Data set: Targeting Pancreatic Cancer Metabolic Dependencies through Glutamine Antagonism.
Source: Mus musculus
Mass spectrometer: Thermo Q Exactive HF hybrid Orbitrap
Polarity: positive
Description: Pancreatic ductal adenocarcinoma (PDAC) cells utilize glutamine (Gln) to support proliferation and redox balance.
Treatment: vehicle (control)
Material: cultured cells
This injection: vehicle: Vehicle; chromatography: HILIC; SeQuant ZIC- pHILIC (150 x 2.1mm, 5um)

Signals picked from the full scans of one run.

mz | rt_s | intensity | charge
590.174 | 544 | 4.5e4 | -
243.206 | 544 | 3.9e4 | -
152.022 | 544 | 3.5e4 | -
88.076 | 546 | 1.2e5 | -
495.185 | 546 | 6.6e4 | -
78.090 | 546 | 4.8e4 | -
324.052 | 546 | 3.4e4 | -
122.004 | 547 | 1.8e5 | -
153.041 | 547 | 4.2e4 | -
567.188 | 547 | 3.3e4 | -
113.035 | 547 | 3.2e4 | -
589.171 | 548 | 1.7e5 | -
153.054 | 548 | 1.1e5 | -
728.254 | 548 | 5.5e4 | -
115.800 | 548 | 4.2e4 | -
116.094 | 550 | 1.9e5 | -
78.057 | 550 | 1.6e5 | -
78.068 | 550 | 1.5e5 | -
135.030 | 550 | 1.1e5 | -
78.078 | 550 | 8.9e4 | -
328.061 | 550 | 8.7e4 | -
122.404 | 550 | 6.6e4 | -
116.367 | 550 | 6.6e4 | -
364.116 | 550 | 5.7e4 | -
78.045 | 550 | 5.7e4 | -
285.095 | 550 | 4.5e4 | -
122.025 | 550 | 4.3e4 | -
112.039 | 550 | 3.3e4 | -
124.089 | 551 | 2.3e5 | -
78.069 | 551 | 1.2e5 | -
116.116 | 551 | 9.9e4 | -
122.133 | 551 | 8.0e4 | -
78.080 | 552 | 1.7e5 | -
121.960 | 552 | 1.7e5 | -
78.057 | 552 | 1.2e5 | -
940.983 | 552 | 7.6e4 | -
122.027 | 552 | 6.3e4 | -
225.033 | 552 | 6.3e4 | -
98.060 | 552 | 6.3e4 | -
121.937 | 552 | 5.9e4 | -
74.079 | 552 | 4.3e4 | -
163.111 | 552 | 4.1e4 | -
194.048 | 552 | 3.9e4 | -
116.343 | 552 | 3.8e4 | -
78.061 | 552 | 3.1e4 | -
130.185 | 554 | 2.2e5 | -
130.132 | 554 | 1.8e5 | -
78.079 | 554 | 1.8e5 | -
78.056 | 554 | 1.7e5 | -
74.073 | 554 | 1.5e5 | -
78.067 | 554 | 1.4e5 | -
656.251 | 554 | 4.5e4 | -
166.048 | 554 | 4.3e4 | -
78.023 | 554 | 3.3e4 | -
87.325 | 554 | 3.1e4 | -
78.080 | 555 | 1.5e5 | -
487.931 | 555 | 1.3e5 | -
160.034 | 555 | 7.5e4 | -
518.170 | 555 | 5.4e4 | -
225.032 | 555 | 5.4e4 | -
487.756 | 555 | 4.5e4 | -
377.135 | 555 | 3.1e4 | -
78.058 | 556 | 1.6e5 | -
116.367 | 556 | 6.9e4 | -
219.019 | 556 | 6.6e4 | -
323.057 | 556 | 5.7e4 | -
123.089 | 556 | 5.4e4 | -
116.084 | 556 | 5.3e4 | -
157.097 | 556 | 4.7e4 | -
371.121 | 556 | 4.2e4 | -
70.076 | 556 | 4.2e4 | -
117.102 | 556 | 4.2e4 | -
200.062 | 556 | 3.0e4 | -
78.069 | 558 | 1.5e5 | -
130.212 | 558 | 9.1e4 | -
147.983 | 558 | 7.0e4 | -
189.123 | 558 | 6.3e4 | -
116.055 | 558 | 5.8e4 | -
116.050 | 558 | 5.5e4 | -
121.792 | 558 | 3.8e4 | -
78.080 | 559 | 1.7e5 | -
115.775 | 559 | 1.0e5 | -
116.367 | 559 | 8.2e4 | -
121.766 | 559 | 8.1e4 | -
122.404 | 559 | 7.2e4 | -
940.882 | 559 | 7.0e4 | -
129.103 | 559 | 6.2e4 | -
106.087 | 559 | 6.1e4 | -
78.073 | 559 | 5.4e4 | -
121.939 | 559 | 5.2e4 | -
121.991 | 559 | 5.2e4 | -
488.115 | 559 | 4.1e4 | -
174.160 | 560 | 1.3e5 | -
130.511 | 560 | 1.1e5 | -
125.107 | 560 | 6.6e4 | -
244.094 | 560 | 6.5e4 | -
122.036 | 560 | 6.0e4 | -
79.042 | 560 | 4.8e4 | -
121.984 | 561 | 2.3e5 | -
78.058 | 561 | 1.5e5 | -
